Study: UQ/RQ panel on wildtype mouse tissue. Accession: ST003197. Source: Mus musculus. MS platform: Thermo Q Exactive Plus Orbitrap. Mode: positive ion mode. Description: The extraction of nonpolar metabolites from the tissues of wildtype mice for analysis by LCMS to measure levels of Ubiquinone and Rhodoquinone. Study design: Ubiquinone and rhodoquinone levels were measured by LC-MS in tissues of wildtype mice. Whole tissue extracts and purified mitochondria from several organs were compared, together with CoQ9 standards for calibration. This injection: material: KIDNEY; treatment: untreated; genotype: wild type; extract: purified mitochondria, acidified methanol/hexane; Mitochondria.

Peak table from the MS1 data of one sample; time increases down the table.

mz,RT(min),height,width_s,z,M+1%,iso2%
773.580,2.78,5.2e4,1,-,-,-
787.538,2.78,4.3e4,1,-,-,-
845.536,2.78,5.9e4,4,-,-,-
868.530,2.78,7.1e4,14,-,-,-
850.520,2.78,4.1e4,7,-,-,-
895.547,2.78,7.8e4,25,-,-,-
821.598,2.78,4.4e4,1,-,-,-
891.528,2.79,6.1e4,1,-,-,-
864.570,2.79,4.4e4,7,-,-,-
949.513,2.79,4.3e4,13,-,-,-
890.568,2.79,1.3e5,1,-,-,-
866.558,2.80,6.6e4,1,-,-,-
896.559,2.80,6.6e4,1,-,-,-
897.529,2.80,4.9e4,1,-,-,-
877.553,2.80,7.1e4,70,-,-,-
863.571,2.80,5.8e4,25,-,-,-
826.555,2.80,4.6e4,2,-,-,-
869.538,2.81,5.3e4,2,-,-,-
925.517,2.81,7.4e4,66,-,-,-
873.715,2.81,4.4e4,1,-,-,-
881.603,2.81,4.9e4,1,-,-,-
935.527,2.81,4.6e4,3,-,-,-
878.573,2.82,5.1e4,3,-,-,-
860.616,2.82,4.0e4,6,-,-,-
806.886,2.82,1.2e5,1,-,-,-
882.475,2.82,5.2e4,1,-,-,-
826.544,2.82,5.2e4,1,1,56,-
821.599,2.82,4.6e4,2,-,-,-
858.530,2.82,6.6e4,7,-,-,-
807.323,2.82,6.5e4,2,-,-,-
908.605,2.82,5.2e4,5,-,-,-
868.533,2.83,6.8e4,7,-,-,-
869.552,2.83,4.8e4,4,-,-,-
742.564,2.83,7.1e4,4,-,-,-
807.324,2.84,6.6e4,1,-,-,-
832.249,2.84,5.7e4,9,-,-,-
867.548,2.84,5.3e4,6,-,-,-
944.488,2.84,4.3e4,1,-,-,-
926.532,2.84,4.6e4,6,-,-,-
866.561,2.84,7.0e4,7,-,-,-
870.545,2.84,4.8e4,6,-,-,-
845.537,2.84,6.5e4,1,-,-,-
913.570,2.85,7.0e4,9,-,-,-
731.577,2.85,4.4e4,3,-,-,-
944.501,2.85,3.9e4,1,-,-,-
850.521,2.86,4.2e4,2,-,-,-
881.613,2.86,4.5e4,2,-,-,-
842.556,2.86,4.3e4,2,-,-,-
773.574,2.86,5.8e4,8,-,-,-
903.582,2.86,5.1e4,3,-,-,-
867.551,2.87,4.1e4,1,-,-,-
816.694,2.87,4.8e4,1,-,-,-
822.590,2.87,6.8e4,1,1,54,-
799.539,2.88,4.7e4,56,-,-,-
926.541,2.88,4.3e4,4,-,-,-
741.528,2.88,4.7e4,44,-,-,-
786.606,2.89,9.0e4,2,-,-,-
821.602,2.89,5.3e4,3,-,-,-
881.589,2.89,5.1e4,2,-,-,-
600.503,2.90,4.6e4,1,-,-,-
903.566,2.90,3.9e4,2,-,-,-
965.506,2.90,3.9e4,3,-,-,-
852.544,2.90,7.3e4,14,-,-,-
866.550,2.90,6.7e4,2,-,-,-
600.510,2.90,5.7e4,16,-,-,-
825.541,2.90,5.0e4,6,-,-,-
850.512,2.90,5.1e4,1,-,-,-
870.551,2.90,4.1e4,2,-,-,-
893.527,2.90,5.1e4,5,-,-,-
908.611,2.90,5.0e4,5,-,-,-
867.535,2.90,4.5e4,2,-,-,-
896.556,2.90,9.1e4,9,-,-,-
822.616,2.90,7.2e4,12,-,-,-
624.506,2.91,1.0e5,146,-,-,-
858.563,2.91,8.8e4,5,-,-,-
827.547,2.91,4.0e4,5,-,-,-
927.749,2.91,6.5e4,6,-,-,-
671.533,2.91,6.1e4,3,-,-,-
908.624,2.91,5.1e4,1,-,-,-
845.532,2.91,8.6e4,8,1,59,-
773.579,2.91,6.8e4,6,-,-,-
860.531,2.91,5.4e4,9,-,-,-
826.044,2.91,5.0e4,6,-,-,-
897.524,2.91,4.2e4,4,-,-,-
853.549,2.91,4.2e4,8,-,-,-
826.551,2.92,7.0e4,10,1,53,-
806.977,2.92,6.1e4,1,-,-,-
878.559,2.92,5.7e4,2,-,-,-
786.548,2.93,9.2e4,1,-,-,-
850.518,2.93,4.6e4,1,-,-,-
786.601,2.93,1.1e5,2,-,-,-
802.553,2.93,5.5e4,6,-,-,-
800.545,2.93,4.9e4,55,-,-,-
935.534,2.94,4.7e4,49,-,-,-
927.747,2.94,6.5e4,29,-,-,-
787.537,2.94,3.9e4,3,-,-,-
719.560,2.94,6.0e4,7,-,-,-
852.547,2.94,6.7e4,1,-,-,-
958.520,2.94,6.1e4,56,-,-,-
860.605,2.94,4.0e4,1,-,-,-
